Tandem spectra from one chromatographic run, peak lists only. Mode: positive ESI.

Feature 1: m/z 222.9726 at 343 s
222.972	100
96.068	24
95.060	2

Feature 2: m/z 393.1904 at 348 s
393.186	100
375.177	14
375.140	15
361.123	8
357.168	9
349.161	7
347.184	6
347.147	8
333.132	10
331.150	6
329.173	9
329.137	7
317.137	7
315.158	8
311.162	7
301.142	8
287.160	7
287.129	8

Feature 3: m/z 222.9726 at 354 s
222.972	100
217.064	1
96.068	23
95.060	2

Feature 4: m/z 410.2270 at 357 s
410.227	100
372.252	1
310.174	1
236.164	1
208.133	1
164.107	1
154.086	1
129.027	1

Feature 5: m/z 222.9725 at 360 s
222.972	100
217.064	1
205.122	1
203.049	1
195.116	1
163.075	1
96.068	22
95.060	2

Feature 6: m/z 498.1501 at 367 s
498.145	4
371.244	7
342.206	3
329.198	8
328.191	3
303.218	12
272.233	15
271.229	100
270.221	4
242.190	2
229.182	10
218.190	4

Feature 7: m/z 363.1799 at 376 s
363.177	100
345.168	21
345.132	4
331.153	5
331.114	4
327.157	8
319.151	4
317.173	13
303.158	9
299.162	14
289.180	7
289.144	4
285.147	8
271.170	6
267.138	4
257.154	4
215.105	4
163.111	4

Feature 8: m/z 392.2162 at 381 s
392.216	100
355.246	1
354.242	1

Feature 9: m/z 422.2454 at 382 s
422.242	14
391.222	18
390.218	100
354.242	4

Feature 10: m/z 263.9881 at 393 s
263.987	100
249.128	1
248.966	1
246.112	1
232.096	2
204.103	1
137.083	3
136.075	3
122.060	1

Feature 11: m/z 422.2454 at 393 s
422.241	100
404.210	2
392.169	2
390.214	41
390.153	2
386.268	2
362.199	2
359.186	2
354.244	3
308.178	3
280.189	10
248.164	2
185.133	2
143.118	2
119.086	2
105.070	2
93.070	2
70.065	2

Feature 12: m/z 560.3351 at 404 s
560.330	100
542.320	18
524.310	6
516.224	9
486.297	21
468.281	4
456.205	19
450.269	3
443.769	3
420.227	6
330.129	3
273.701	3
201.229	2
165.044	2
156.102	7
142.086	10
121.982	3
51.948	3

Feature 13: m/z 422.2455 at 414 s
422.245	22
391.222	23
390.219	100
354.242	4

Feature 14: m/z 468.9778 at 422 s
468.977	100
342.072	1
326.951	1
324.062	1
300.971	1
186.015	2
175.075	5
174.067	11
169.013	6

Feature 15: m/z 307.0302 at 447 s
307.028	20
248.988	9
222.972	100
85.064	20

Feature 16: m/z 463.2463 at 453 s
448.225	2
445.224	4
431.166	3
418.097	3
399.216	2
335.146	3
301.191	3
291.193	100
273.151	2
189.092	3
183.118	2
175.112	2
171.117	2
163.112	2
135.081	2
133.101	3
123.080	2
95.085	3

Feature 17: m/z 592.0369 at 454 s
592.035	35
574.022	6
454.071	6
452.075	3
429.991	4
411.980	4
375.149	3
374.145	40
373.151	13
372.148	100
356.136	3
354.138	6
336.169	3
260.122	5
258.125	25
240.114	4
110.096	3
96.080	5

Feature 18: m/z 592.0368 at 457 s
592.036	36
574.027	4
467.247	3
464.282	5
454.072	10
429.991	4
387.790	3
374.145	34
372.148	100
356.139	4
354.139	7
352.252	4
336.132	3
334.239	3
258.125	25
184.073	9
104.107	4
96.081	5

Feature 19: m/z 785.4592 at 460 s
785.455	100
768.448	11
767.445	6
749.425	1
744.432	2
727.434	5
726.437	53
725.434	28
709.425	3
708.427	21
707.424	11
690.416	8
689.404	4
672.400	2
530.351	1
512.344	1
403.253	1
115.985	1

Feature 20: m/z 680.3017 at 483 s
680.292	28
662.279	10
649.453	5
578.252	5
552.386	81
534.377	100
516.365	60
478.351	18
460.338	14
450.147	6
442.328	8
438.112	59
326.036	5
322.236	31
310.200	31
282.205	73
208.168	13
156.102	23

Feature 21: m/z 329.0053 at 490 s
311.200	5
311.163	10
297.148	3
293.153	3
287.163	3
283.168	6
269.153	8
255.137	3
245.116	3
241.121	3
199.112	2
176.989	9
176.127	4
174.992	16
158.117	8
140.010	3
116.994	10
98.984	100

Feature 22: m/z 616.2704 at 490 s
488.357	100
470.346	29
236.149	11

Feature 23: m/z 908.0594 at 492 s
652.231	7
634.222	2
526.335	4
524.320	100
508.324	4
506.310	33
454.277	2
348.201	3
304.174	3
290.159	6
236.149	35
158.081	2
144.102	4

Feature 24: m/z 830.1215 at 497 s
702.209	4
666.237	3
664.230	4
574.296	6
540.344	10
538.333	64
536.319	100
466.278	13
412.231	2
386.216	5
373.209	4
347.191	2
346.184	8

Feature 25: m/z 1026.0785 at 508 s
770.249	4
736.292	2
734.274	6
642.339	5
608.377	39
606.361	100
536.319	5
482.273	10
452.264	2
440.263	14
374.218	3
360.199	3
320.170	4
248.148	4
192.123	4
190.107	5
132.101	10
104.107	3

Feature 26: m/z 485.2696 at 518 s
405.238	5
285.241	100
213.052	7
211.205	2
201.033	4
195.041	2
177.031	2
139.015	19

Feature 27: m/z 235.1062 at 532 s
235.106	100
152.042	2
151.039	56
111.053	22

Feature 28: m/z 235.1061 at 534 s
235.106	100
151.039	46
111.053	18

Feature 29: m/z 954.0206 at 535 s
698.187	3
664.224	4
662.221	10
570.278	5
536.320	57
535.311	3
534.304	100
478.274	4
438.246	2
426.250	7
386.215	2
372.199	3
347.194	3
346.185	11
333.179	3
190.107	3
132.102	3
109.064	2

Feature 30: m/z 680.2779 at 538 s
600.210	3
552.364	5
534.354	4
258.109	2
184.073	100
104.106	41
86.096	5

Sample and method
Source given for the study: environmental samples
Acquired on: LTQ Orbitrap Elite
Material: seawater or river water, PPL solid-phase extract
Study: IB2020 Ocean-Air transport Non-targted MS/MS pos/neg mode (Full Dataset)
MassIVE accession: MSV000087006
